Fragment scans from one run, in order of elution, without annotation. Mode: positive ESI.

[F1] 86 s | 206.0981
m/z 188.0702/100 146.0586/91 189.0747/29 144.0775/24 143.0724/13 160.0980/13 132.0798/10 117.0608/8 140.0488/7 109.0983/7 115.0518/7 206.0971/6 159.0818/6 176.9211/5.

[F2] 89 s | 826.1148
m/z 622.0267/100 623.0351/30 205.0963/28 206.1009/14 476.0032/13 376.0468/12 432.1918/11 749.3934/10 658.5812/10 745.5885/10 227.0803/9 249.0594/9 229.9074/8 303.0028/8 421.0244/8 625.0244/8 777.7847/8 178.0796/8 540.0014/8 329.9534/7 626.5835/7 626.7621/7 644.0248/7 214.9474/7 267.9322/7 718.7994/7 429.8915/6 715.9619/6 532.6738/6 125.9914/6 201.0730/6 626.1517/6 289.9465/5 480.0171/5.

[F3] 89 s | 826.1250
m/z 622.0278/100 623.0272/25 205.0943/19 188.0679/15 621.9453/12 333.7980/9 624.0284/8 115.0542/7 336.9504/7 626.7121/7 478.9893/6 624.0607/6 493.4167/6 540.0024/6 227.9328/6 206.0950/5 338.7224/5 130.0625/5 287.9377/5 336.0185/5 208.9366/5 370.3803/5 514.7948/5 393.9785/5 560.9608/5 760.5576/5 250.9722/4 562.1166/4 644.0233/4.

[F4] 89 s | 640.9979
m/z 602.0143/100 641.0073/91 463.9600/52 216.9238/51 437.9803/43 311.9466/42 290.9550/37 545.1057/37 272.9133/36 442.9785/34 517.9904/33 245.9197/31 406.8389/31 250.8284/30 186.9179/28 603.0123/28 612.0051/28 619.8941/28 281.0637/25 605.0016/25 637.9719/25 334.8442/24.

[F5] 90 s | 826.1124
m/z 622.0261/100 188.0697/17 205.1017/12 206.1014/10 631.0233/9 146.0460/7 205.0457/7 91.0823/7 623.0367/6 385.1720/6 659.8051/6 115.0537/6 332.7924/6 202.9732/5 243.9409/5 345.0068/5 355.1252/5 118.0596/5 602.0195/5 464.5382/5 205.0709/4 621.9188/4.

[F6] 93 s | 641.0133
m/z 641.0071/100 602.0331/30 415.9749/20 532.4758/14 509.6810/14 334.9300/13 413.9746/12 582.0187/11 356.1915/10 375.8976/10 480.7745/9 555.2245/9 502.7549/8 620.9069/8.

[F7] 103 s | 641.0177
m/z 602.0308/100 641.0089/82 631.5145/64 455.9913/56 435.9350/47 233.0250/42 304.8008/42 622.0238/42 638.7130/41 248.9804/39 603.0050/38 542.0060/35 555.2529/32 485.9393/29 562.0082/29 400.7721/27 450.9205/27 410.9818/24.

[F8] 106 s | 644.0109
m/z 644.0062/100 641.0107/15 602.0240/12 250.9835/6 619.4567/6 622.0425/6 593.4437/5 335.1338/5 641.5197/5 309.9506/5 494.8300/5 312.9637/4 383.1174/4 623.3555/4 122.0570/4 147.1166/4 185.0923/4 617.9689/4 334.8548/4 638.2404/4 393.9652/3 596.9847/3 609.9276/3 456.0833/3 195.0719/3 242.9769/3 411.9798/3 641.2577/3 400.7608/3 605.0385/3 210.8981/3 537.9880/3 594.8969/3 510.8209/3.

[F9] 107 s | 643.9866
m/z 641.0107/100 641.5153/43 290.9240/40 602.0305/34 532.9680/32 237.1079/28 582.9991/26 414.8126/26 453.8214/23 622.0137/22 642.0021/22 603.0262/22 147.9772/20 353.9531/20 540.0087/19 552.4812/19 570.0938/19 518.0011/19 619.7767/18 186.8697/17 243.9370/17 247.9295/17 497.9964/16 535.1091/16 334.9624/16 492.1021/16 443.8464/15 582.8012/14 417.0346/12 639.9579/12.

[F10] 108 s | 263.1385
m/z 261.1292/100 263.1410/51 146.0594/12 144.0835/12 155.9705/11 187.0740/10 254.0335/9 219.8743/7 213.0072/6 206.0040/6.

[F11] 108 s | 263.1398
m/z 261.1357/100 239.0258/24 199.0820/21 218.1295/21 221.9427/18 194.9995/15 240.9138/13 204.0826/12.

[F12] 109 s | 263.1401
m/z 261.1299/100 263.1371/33 250.0030/8 211.9909/8 160.0876/7 245.1218/7 170.0957/6 259.8123/6 229.0310/4.

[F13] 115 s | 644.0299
m/z 640.9996/100 602.0217/99 506.0926/53 639.9728/47 535.6304/40 641.5040/33 254.9173/32 362.0531/32 641.9957/30 466.5067/29 473.4127/29 616.0983/29 288.9823/28 135.0047/26 485.5857/26 197.0104/25 400.0569/24 473.9923/24 500.0099/24 577.9614/24 362.9962/23 337.0456/22 621.0721/22 518.0037/21 311.8661/20 456.9255/20 486.9655/20 545.2454/20 573.0208/18 599.9518/18.

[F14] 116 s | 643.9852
m/z 641.0011/100 520.0063/54 602.0313/52 641.4715/49 639.7410/48 440.9573/45 449.4292/39 641.5074/39 472.4962/38 131.0019/33 290.9343/33 396.9235/31 601.2766/31 345.0171/30 431.4880/30 445.0012/30 603.0087/30 516.1137/29 517.9876/29 641.2132/29 212.9174/25 501.9918/25 221.1478/23 553.0937/23 635.3210/23 404.0619/21 540.0065/21 286.8884/20 460.8816/19 560.0515/19.

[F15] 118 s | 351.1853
m/z 332.1693/100 333.1693/47 286.1640/38 144.1019/29 351.1845/14 314.1577/11 287.1664/11 86.0971/9 346.9056/9 331.0075/8 105.0253/8 274.9040/8 282.8882/8 233.0291/8 128.1118/7 129.0529/7 315.1536/7 327.0712/7 293.2087/7 116.1054/6 201.0724/6 263.0141/6 195.1236/6 80.9462/6 184.0735/6 210.9153/6 245.9370/6 136.0784/6 196.1347/5 217.0892/5 218.9954/5 221.9966/5 349.1880/5 244.9217/5 334.1715/5.

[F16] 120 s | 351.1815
m/z 332.1721/100 286.1639/42 333.1660/19 304.1741/13 287.1688/13 224.1308/12 314.1556/12 288.1684/12 144.1035/10 132.0992/9 315.1594/8 319.1314/8 213.1385/7 86.0974/7 287.0558/7 179.1398/6 217.0933/6 121.0876/6 130.0849/5 332.0784/5 184.0936/5 225.1402/5 293.0948/5 321.1061/5 88.0397/5 122.0595/5 126.0523/4 140.1068/4 98.0977/4 202.1113/4 142.0867/4 267.0004/4.

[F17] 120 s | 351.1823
m/z 332.1673/100 333.1720/53 286.1620/35 196.1331/24 334.1680/17 217.0929/16 287.1682/14 196.0774/14 218.0933/14 305.1837/12 152.0663/12 286.1371/12 159.0645/11 98.0951/11 224.1291/11 315.1654/10 214.1371/9 227.2012/9 284.7147/9 170.1088/8 200.1214/8 263.0333/8 265.8459/8 115.9136/8 314.1622/8 83.0489/8 116.1008/8 140.1406/8 193.8665/8 351.1779/8 115.0775/7 331.0077/7 219.1340/7 217.8599/7 247.9287/7 113.0576/6.

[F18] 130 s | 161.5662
m/z 148.0566/100 139.0508/47 126.0419/28 101.9103/23 139.9796/22 117.0412/16 108.0308/14 115.0830/13 127.0470/13 104.0308/11 121.0198/10 124.9673/8.

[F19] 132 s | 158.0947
m/z 158.0953/100 143.0699/29 130.0660/19 116.9751/15 152.9817/8 106.9902/8 117.0551/8 78.9956/6 131.0537/6 126.9559/5 144.0773/5.

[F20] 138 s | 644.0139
m/z 644.0114/100 641.0023/30 603.0242/17 181.0594/13 602.0464/13 267.0244/12 545.7542/11 140.0647/10 562.4167/10 202.7758/10 226.9138/10 331.0099/10 503.0516/10 612.4330/10 396.9606/9 547.0274/9 125.9919/9 501.9860/9 380.8946/8 608.0648/8 406.8135/8 539.9952/8 576.9985/7 596.3009/7 223.0422/7 437.1242/6 509.4138/6 568.4645/6 334.1302/6 384.9063/6 454.8348/6 477.1405/6 567.0806/6 641.5206/6 513.9741/6 561.1833/6.

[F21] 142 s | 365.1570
m/z 363.1620/100 365.1576/14 305.1570/14.

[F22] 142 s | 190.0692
m/z 190.0662/100 161.0630/26 160.0905/10 116.0477/9 170.9581/8 84.9390/8 149.9657/7 139.0531/7 149.9373/7 181.0098/7 138.0331/6 155.1066/5 144.0215/5 145.1202/5 168.9793/5.

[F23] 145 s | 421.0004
m/z 421.0000/100 419.0043/53 221.0273/16 89.0602/15 401.2303/13 240.9883/12 238.9832/10 164.0998/10 170.0179/10 223.0049/9 377.8331/9 403.1953/9 419.1006/8 281.9800/8 383.4510/8 391.0562/8 398.8541/7 175.0464/7 226.9655/7 235.0699/7 133.0668/7 333.0032/7 412.1729/7 256.1320/6 418.6735/6 161.0028/6 380.1941/6 340.1678/6 419.4563/6 307.1593/5 124.9892/5 158.9520/5 164.9630/5 166.0858/5 242.9932/5 348.9737/5.

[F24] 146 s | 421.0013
m/z 421.0000/100 419.0042/63 240.9864/23 238.9837/22 221.0138/9 159.0982/8 165.0298/7 171.0655/7 158.0577/7 222.0072/7 164.9723/7 384.2431/6 149.0260/5 401.2251/5 306.1604/5 121.0258/5 243.1284/5 277.1076/5 331.2196/5 226.9948/5 392.2108/5 170.1212/4 311.1154/4 418.2194/4 256.9940/4 238.0150/4 275.1737/4 223.0174/4 302.9577/4 318.0796/4 404.2088/4 227.1971/3 301.1148/3 375.9623/3 405.1315/3 245.0475/3.

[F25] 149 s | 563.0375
m/z 293.0124/100 294.0108/14 311.0201/13 295.0088/9 296.0132/5.

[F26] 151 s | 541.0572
m/z 271.0316/100 156.0128/36 272.0332/11 273.0279/10 201.0317/5 149.1003/5 114.9522/4 326.9851/4.

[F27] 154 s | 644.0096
m/z 644.0124/100 641.0048/28 602.0433/20 641.2364/11 178.1647/11 639.9775/10 244.0782/9 641.4762/9 562.0004/8 516.5724/8 373.1259/7 538.0484/7 563.0675/7 622.0281/7 429.2521/7 358.1075/6 380.0138/6 451.1586/6 508.0610/6 535.9552/6 439.2852/6 508.2675/6 207.1170/5 473.9739/5 583.5138/5 619.0574/5 624.4265/5 184.1713/5 271.0127/5 363.2436/5 423.8705/5 342.1077/5 501.0925/5 455.9922/5 289.9485/4 419.1495/4.

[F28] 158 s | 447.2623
m/z 429.2315/100 103.0373/45 89.0586/42 133.0846/33 177.1111/29 191.0931/22 430.2409/17 393.2073/15 447.2647/12 383.2303/11 147.0653/8 221.1343/8 235.1139/8 341.1806/7 219.1225/6 175.0969/6 286.1609/5 209.1289/4 431.2331/4 173.0819/4 377.0454/4 90.0653/4 191.1278/4 370.1447/4.

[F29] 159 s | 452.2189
m/z 452.2171/100 393.2103/84 264.9593/7 395.2125/7 394.2055/6 194.1142/5 391.1520/5 280.0802/5 175.0068/5 222.9934/5 382.8614/4 288.1499/4 373.2048/4 374.2388/4 246.0849/4 435.8955/4 126.0524/4 188.0372/4 334.1569/4 209.1316/3.

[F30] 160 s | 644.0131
m/z 644.0120/100 641.0068/43 642.0084/16 641.5009/14 458.8053/13 185.1279/10 284.8850/10 389.7141/10 394.8781/10 419.1651/10 177.1117/9 372.9998/9 477.2636/9 191.0036/9 459.2809/9 283.1615/9 411.0290/9 473.2179/9 622.9070/8 365.0771/8 582.0193/7 469.1805/7 537.9115/7 549.0083/7 355.0855/7 436.3438/7 472.1054/7 479.9593/7 143.9806/7 221.0488/7 273.0236/7 313.9213/7 524.7297/7 599.2159/7 600.1893/7 369.7367/6.

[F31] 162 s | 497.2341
m/z 497.2353/100 495.2366/13 339.0850/5 273.0666/4 323.0014/4 358.8774/4 301.0828/4 406.1628/4 463.1103/4 188.9570/4 264.9490/4 83.0475/4 176.1524/4 186.0856/4 349.0773/4 413.6847/4 346.9378/3 233.0661/3 305.8375/3 274.9515/3 303.1826/3 145.0981/3 254.0998/3 386.2309/3 323.1128/3 386.3536/3 437.1108/3 187.0764/3 220.0919/2 413.1080/2 492.0084/2 284.9684/2 456.9946/2 276.0931/2 276.1185/2 306.1973/2.

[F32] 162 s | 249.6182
m/z 227.1009/100 161.0652/30 207.0529/29 233.0710/27 145.0150/25 163.0251/16 181.0420/15 205.0900/14 228.0983/12 126.0448/12 189.0387/11 139.0498/10 166.0747/10 235.0597/10 151.1472/9 187.0267/8 89.0607/8 140.0571/8 225.0698/8 233.1461/7 213.1561/7 175.0528/6 172.9768/6 226.0813/6 227.9927/5.

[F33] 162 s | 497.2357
m/z 497.2350/100 495.2434/78 437.2325/20 206.9688/5 495.1491/5 389.7478/4 238.0746/4 315.2008/4 198.0843/3.

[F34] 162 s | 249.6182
m/z 227.1066/100 205.0894/46 163.0270/36 207.0508/34 189.0395/31 218.0957/28 181.0392/22 233.0681/21 211.0394/17 162.0637/16 213.0266/16 203.0613/15 93.0727/15 231.0581/15 139.0507/14 183.0776/13 240.0754/12 171.0310/12 174.0701/11 213.1499/11 160.0757/11 206.0887/11 217.0911/11 233.1500/11 145.0164/11 145.0617/11 187.1096/11 234.0686/11 149.0925/10 157.0892/9 172.9848/9 154.0695/8 246.7465/7.

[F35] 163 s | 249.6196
m/z 163.0257/100 189.0450/73 199.7635/55 181.0307/45 233.0664/44 207.0549/39 213.1499/34 196.0772/33 183.0783/31 186.0862/30 184.1309/26 112.0749/24 221.1075/22 229.1044/22 234.0634/21 191.9885/19 132.0801/17.

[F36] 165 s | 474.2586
m/z 459.2797/100 133.0845/67 460.2835/28 89.0582/22 177.1123/20 309.1894/14 103.0361/12 265.1675/10 415.2513/10 178.1178/8 77.0606/8 342.8317/7 134.0879/7 430.9410/7 435.1230/7 227.0254/6 409.2436/6 160.8767/6 296.1503/6 299.1228/6 367.2901/6 239.0859/6 328.8715/5 343.0218/5 177.0912/5 282.8779/5 293.1296/5 386.0064/5 422.3290/5 459.1753/5 147.1158/5 197.1653/5 221.1326/5 281.1276/5 130.0472/5 175.1476/5.

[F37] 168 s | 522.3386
m/z 503.3058/100 520.3320/100 89.0592/54 133.0851/47 504.3081/22 177.1122/18 221.1382/10 505.3162/7 309.1935/6.

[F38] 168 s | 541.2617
m/z 539.2656/100 541.2619/37 481.2568/20 482.2679/5.

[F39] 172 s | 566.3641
m/z 564.3583/100 547.3326/66 133.0847/39 89.0589/37 177.1109/16 548.3335/15 549.3367/6 566.3643/6 221.1379/6.

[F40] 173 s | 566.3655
m/z 564.3585/100 547.3317/66 89.0590/39 133.0853/37 177.1120/18 548.3340/13 566.3640/5 221.1381/5.

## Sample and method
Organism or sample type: Homo sapiens
Acquired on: maXis
Study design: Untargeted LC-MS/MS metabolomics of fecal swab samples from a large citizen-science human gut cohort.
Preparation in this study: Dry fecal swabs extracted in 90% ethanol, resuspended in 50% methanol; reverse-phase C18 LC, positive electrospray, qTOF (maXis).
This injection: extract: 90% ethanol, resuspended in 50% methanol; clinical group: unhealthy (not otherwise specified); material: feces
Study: AmericanGut3K dataset
